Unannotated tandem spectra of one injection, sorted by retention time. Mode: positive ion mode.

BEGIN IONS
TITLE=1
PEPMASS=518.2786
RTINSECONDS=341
516.346 4
496.265 5
477.252 5
469.271 5
468.269 9
467.267 26
466.257 9
465.252 35
451.265 10
450.259 20
449.258 75
448.261 4
447.242 22
435.245 4
432.251 18
431.248 100
431.107 4
430.230 7
429.230 16
414.245 16
413.237 53
411.217 7
396.226 5
395.227 20
END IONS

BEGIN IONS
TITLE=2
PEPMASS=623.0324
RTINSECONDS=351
623.031 100
559.026 4
558.017 28
541.011 10
540.006 79
478.982 4
477.989 28
475.992 17
457.979 4
455.987 14
415.976 8
413.977 7
395.965 3
393.972 19
351.958 6
331.952 6
329.960 4
290.926 4
END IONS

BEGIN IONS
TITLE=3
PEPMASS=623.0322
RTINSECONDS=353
623.030 100
558.016 26
541.008 12
540.007 98
477.989 34
475.992 17
457.980 6
455.988 14
415.969 9
414.978 5
413.975 11
411.982 6
393.971 15
351.960 5
333.950 5
331.954 10
291.937 4
289.938 5
125.990 4
END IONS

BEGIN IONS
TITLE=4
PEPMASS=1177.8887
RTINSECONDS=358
787.599 15
786.597 53
785.593 100
768.587 5
767.583 10
393.301 6
376.292 8
375.289 32
358.281 16
357.278 60
END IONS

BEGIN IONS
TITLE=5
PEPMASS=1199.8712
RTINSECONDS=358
809.582 14
808.580 52
807.575 100
433.292 8
416.286 14
415.282 57
END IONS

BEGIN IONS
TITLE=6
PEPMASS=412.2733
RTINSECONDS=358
395.227 5
358.282 22
357.278 100
339.267 4
321.257 4
247.167 6
221.153 6
215.179 6
195.136 4
163.149 5
161.132 4
149.131 4
END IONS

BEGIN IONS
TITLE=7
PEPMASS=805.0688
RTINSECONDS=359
609.422 11
608.921 24
608.420 32
433.292 15
416.285 21
415.281 100
357.278 4
END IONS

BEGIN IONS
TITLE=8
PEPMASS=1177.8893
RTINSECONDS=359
787.602 20
786.598 71
785.595 100
768.587 7
767.584 14
393.300 8
376.293 11
375.289 42
358.282 21
357.279 72
END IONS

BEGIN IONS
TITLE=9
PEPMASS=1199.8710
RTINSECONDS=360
809.583 14
808.579 52
807.576 100
433.292 8
416.285 15
415.282 59
END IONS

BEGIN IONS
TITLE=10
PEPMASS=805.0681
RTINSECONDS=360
609.424 10
608.921 21
608.420 30
433.292 15
416.285 21
415.282 100
357.278 4
END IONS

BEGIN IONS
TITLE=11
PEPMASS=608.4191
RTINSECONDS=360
608.420 14
599.412 4
467.269 4
449.258 7
431.246 5
421.277 5
412.774 5
412.273 8
403.268 7
358.282 27
357.278 100
339.266 5
END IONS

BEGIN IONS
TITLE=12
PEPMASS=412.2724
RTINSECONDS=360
395.223 5
358.282 24
357.278 100
339.269 6
321.258 4
275.199 4
247.170 8
221.153 5
215.179 5
175.147 5
149.132 5
135.117 4
END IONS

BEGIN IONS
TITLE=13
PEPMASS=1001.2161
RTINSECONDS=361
805.569 7
805.069 12
804.567 13
609.923 10
609.422 29
608.921 70
608.420 100
END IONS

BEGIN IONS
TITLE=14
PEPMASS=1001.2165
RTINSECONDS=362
805.571 8
805.067 12
804.568 15
609.924 9
609.423 32
608.922 81
608.420 100
END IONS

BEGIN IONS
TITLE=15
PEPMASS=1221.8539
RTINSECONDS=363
831.562 14
830.561 58
829.557 100
828.556 8
827.537 21
826.547 23
825.544 67
824.547 51
823.537 15
811.551 5
787.594 5
786.590 11
785.594 18
637.942 4
608.929 4
376.295 4
375.286 6
358.286 7
357.275 17
END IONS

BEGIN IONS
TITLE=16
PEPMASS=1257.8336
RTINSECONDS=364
868.627 6
868.541 5
867.536 26
866.610 5
866.537 29
865.537 34
863.512 4
843.029 6
842.526 5
831.594 4
830.558 5
829.565 7
823.553 5
475.239 26
474.327 6
474.246 25
473.331 7
473.240 100
END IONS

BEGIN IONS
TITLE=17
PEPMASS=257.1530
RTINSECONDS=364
255.090 19
234.137 26
225.131 100
216.129 30
207.120 33
197.100 22
185.053 22
184.091 41
178.091 31
177.085 57
170.077 27
166.081 19
164.078 27
161.072 19
157.068 27
157.016 22
150.059 30
147.116 18
137.053 26
136.045 17
133.101 22
109.101 28
107.084 59
105.068 31
95.084 56
93.069 46
91.053 18
81.068 31
END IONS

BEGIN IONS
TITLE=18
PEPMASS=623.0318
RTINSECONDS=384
623.031 100
558.015 26
541.009 7
540.005 91
478.993 5
477.987 33
475.992 20
457.984 6
455.991 9
415.972 12
413.975 15
393.968 19
353.952 5
351.960 5
331.954 8
291.938 5
290.925 4
289.941 5
END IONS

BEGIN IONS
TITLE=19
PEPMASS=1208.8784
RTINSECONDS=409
1205.875 5
1204.883 7
1203.880 6
1189.839 4
1188.869 13
1187.875 29
1186.870 68
1185.861 100
1169.866 10
1168.860 21
1167.845 30
845.587 5
829.589 10
828.573 27
827.574 48
811.573 13
810.564 33
809.559 79
793.565 8
792.557 18
791.539 26
399.290 5
END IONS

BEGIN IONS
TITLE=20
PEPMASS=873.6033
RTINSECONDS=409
845.589 6
829.582 12
828.576 25
827.572 40
819.531 4
811.565 21
810.567 45
809.562 100
793.557 10
792.558 22
791.551 47
774.575 4
603.904 5
492.295 4
469.283 9
452.279 13
451.274 42
434.270 6
433.259 42
425.241 7
415.251 15
END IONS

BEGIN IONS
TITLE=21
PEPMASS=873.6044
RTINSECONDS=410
846.618 6
829.581 8
828.577 26
827.573 49
821.083 5
820.024 4
812.557 7
811.568 15
810.567 47
809.559 100
793.596 7
792.553 17
791.548 50
774.541 4
773.549 8
493.296 5
487.293 5
469.281 7
456.276 6
452.279 10
451.274 35
433.263 25
425.250 6
415.252 30
397.237 7
END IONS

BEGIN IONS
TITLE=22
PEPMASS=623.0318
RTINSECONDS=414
623.032 100
559.015 4
558.019 23
541.009 7
540.006 74
478.988 5
477.989 32
475.989 14
457.980 6
455.986 13
421.269 6
415.970 11
413.972 5
393.970 14
351.955 5
331.953 5
275.149 4
END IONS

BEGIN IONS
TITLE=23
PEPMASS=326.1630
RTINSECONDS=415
304.187 5
294.168 7
293.160 29
276.156 8
275.153 100
261.129 4
258.144 9
257.141 69
240.134 5
239.131 37
84.958 7
END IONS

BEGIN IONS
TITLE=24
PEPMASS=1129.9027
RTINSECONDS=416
754.606 6
753.603 11
735.592 7
360.297 26
359.293 100
341.283 8
END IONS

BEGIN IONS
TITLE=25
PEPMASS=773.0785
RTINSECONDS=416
755.530 4
400.289 19
399.286 100
360.296 5
359.294 14
END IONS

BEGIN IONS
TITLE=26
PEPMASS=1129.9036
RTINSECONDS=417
754.608 5
753.603 10
735.590 6
360.297 24
359.294 100
341.283 8
END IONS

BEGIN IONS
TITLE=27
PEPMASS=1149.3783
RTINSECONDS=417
961.222 8
960.729 5
777.598 6
776.587 25
775.583 51
774.580 5
774.085 14
773.579 32
773.078 53
772.576 65
764.076 10
763.567 5
588.439 6
587.936 11
587.436 17
400.291 24
399.287 100
393.238 4
359.295 8
END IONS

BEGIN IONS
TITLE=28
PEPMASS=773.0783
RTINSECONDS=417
755.525 4
400.290 20
399.286 100
359.293 16
END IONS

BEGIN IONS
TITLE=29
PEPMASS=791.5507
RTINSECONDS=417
791.550 74
755.531 5
455.311 9
452.276 19
451.273 100
434.266 14
433.262 39
416.256 8
415.253 32
359.294 20
END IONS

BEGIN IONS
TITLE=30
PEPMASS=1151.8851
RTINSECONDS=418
777.592 8
776.588 26
775.586 63
774.084 9
773.579 29
773.077 48
772.575 39
587.937 8
587.439 11
400.288 23
399.286 100
359.295 5
END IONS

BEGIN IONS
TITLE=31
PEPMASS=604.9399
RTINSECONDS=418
602.325 4
566.917 5
433.263 12
416.258 6
415.251 25
397.239 7
361.302 6
360.298 35
359.293 100
358.286 6
357.278 13
341.281 7
249.185 7
209.155 6
203.177 6
195.137 9
181.120 4
177.162 6
163.145 8
151.145 6
137.130 10
123.116 5
83.084 5
END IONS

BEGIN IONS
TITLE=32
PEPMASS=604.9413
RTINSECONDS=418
451.273 8
434.264 13
433.259 20
415.249 23
401.291 6
397.244 6
360.297 20
359.293 100
357.277 16
341.281 15
278.224 4
263.200 5
249.181 10
235.171 7
223.169 5
195.137 6
177.162 5
151.145 5
123.113 4
109.099 8
95.082 7
END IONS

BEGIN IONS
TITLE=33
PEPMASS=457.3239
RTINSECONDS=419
457.327 100
455.312 61
455.255 4
452.277 7
451.275 67
434.265 4
433.260 67
433.198 5
416.256 5
415.251 45
398.250 4
397.241 28
275.147 4
187.145 4
165.085 3
164.077 4
149.133 6
82.945 3
END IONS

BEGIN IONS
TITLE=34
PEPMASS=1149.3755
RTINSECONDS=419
791.553 5
777.601 5
776.587 9
775.587 31
774.073 4
773.574 8
773.079 13
772.575 27
763.571 5
587.431 5
400.288 22
399.285 100
END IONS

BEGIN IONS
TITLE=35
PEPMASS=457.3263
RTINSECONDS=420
457.328 100
455.311 21
452.279 5
451.271 45
433.264 32
415.252 25
398.242 3
397.239 29
287.240 3
135.116 3
119.083 3
80.947 6
END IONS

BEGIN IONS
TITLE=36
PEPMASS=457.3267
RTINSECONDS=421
457.326 100
455.313 18
452.282 10
451.270 42
434.273 7
433.263 48
415.252 29
397.243 16
337.197 4
275.152 14
241.121 4
239.124 4
173.127 5
165.089 9
149.131 6
147.115 5
95.083 5
80.946 8
END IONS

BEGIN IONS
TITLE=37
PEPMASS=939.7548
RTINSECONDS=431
641.494 13
640.490 39
639.487 100
357.227 6
345.235 7
END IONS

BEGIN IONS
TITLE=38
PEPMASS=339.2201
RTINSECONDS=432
339.219 100
323.218 5
322.217 12
321.207 55
171.034 5
126.965 6
110.977 6
97.964 5
56.963 5
END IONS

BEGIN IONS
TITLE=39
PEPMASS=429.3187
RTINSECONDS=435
429.319 100
398.137 6
358.232 5
340.223 5
339.215 14
327.134 5
324.326 6
321.205 12
201.163 5
173.131 5
165.091 8
END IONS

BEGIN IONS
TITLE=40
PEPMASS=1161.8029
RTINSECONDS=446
1161.803 9
793.531 7
789.527 16
788.523 53
787.519 100
419.252 6
END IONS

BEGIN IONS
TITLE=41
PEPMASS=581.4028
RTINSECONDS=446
449.258 7
413.241 5
395.226 4
394.259 10
359.285 8
358.283 23
357.279 100
339.270 8
263.198 6
243.209 4
229.196 5
163.148 4
END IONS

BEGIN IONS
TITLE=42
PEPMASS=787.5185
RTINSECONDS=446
787.518 100
770.509 9
769.503 7
671.322 3
600.369 4
591.365 4
524.505 4
503.164 3
473.283 3
467.267 3
449.255 12
449.206 3
431.244 7
419.251 23
415.285 3
413.232 17
397.265 4
359.148 3
357.282 5
121.105 3
END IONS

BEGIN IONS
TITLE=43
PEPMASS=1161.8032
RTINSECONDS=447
1161.799 9
793.541 7
789.524 17
788.523 52
787.519 100
419.250 5
END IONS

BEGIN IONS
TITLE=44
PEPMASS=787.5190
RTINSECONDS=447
787.522 100
771.540 3
770.510 8
769.511 7
591.223 3
583.372 2
537.939 3
449.262 6
437.202 3
431.239 3
419.254 14
417.237 3
413.241 6
410.220 3
357.272 3
321.260 3
175.144 3
133.081 3
END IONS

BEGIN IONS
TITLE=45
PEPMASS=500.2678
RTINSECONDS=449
497.327 7
477.265 6
460.251 5
452.279 5
451.266 11
450.262 22
449.259 59
433.272 5
432.255 21
431.245 100
420.262 5
414.240 22
413.237 96
396.221 6
395.229 35
287.796 5
247.211 6
141.089 6
END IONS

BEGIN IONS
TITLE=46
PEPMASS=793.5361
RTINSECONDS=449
420.258 18
419.252 100
182.170 4
END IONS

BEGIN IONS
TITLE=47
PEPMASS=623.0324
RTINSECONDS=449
623.031 100
559.011 4
558.015 29
541.007 9
540.005 70
477.991 19
475.993 16
457.988 4
455.984 8
415.970 9
413.974 11
393.968 9
353.952 5
351.963 7
333.952 4
331.949 4
END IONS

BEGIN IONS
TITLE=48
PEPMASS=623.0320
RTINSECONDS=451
623.031 100
602.020 5
558.019 32
541.012 8
540.005 91
477.990 36
475.994 19
455.986 24
415.970 12
413.976 8
395.966 7
393.971 18
351.954 6
331.952 8
290.926 4
289.944 5
END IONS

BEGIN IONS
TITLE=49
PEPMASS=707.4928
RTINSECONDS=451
707.493 100
226.946 3
80.945 5
END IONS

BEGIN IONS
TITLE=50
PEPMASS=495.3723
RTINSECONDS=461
322.198 5
321.194 10
304.187 18
303.183 100
286.181 6
285.172 47
267.162 33
90.977 4
END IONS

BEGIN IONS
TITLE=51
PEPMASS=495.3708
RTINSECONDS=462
321.196 7
304.191 14
303.185 100
286.172 6
285.174 47
268.161 7
267.163 36
177.084 4
123.040 7
END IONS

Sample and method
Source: Homo sapiens
Instrument: maXis
Preparation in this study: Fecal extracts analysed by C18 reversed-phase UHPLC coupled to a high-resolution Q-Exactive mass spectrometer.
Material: feces
Clinical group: Crohn's disease
Project: IBD Severity Part 2 Human Samples
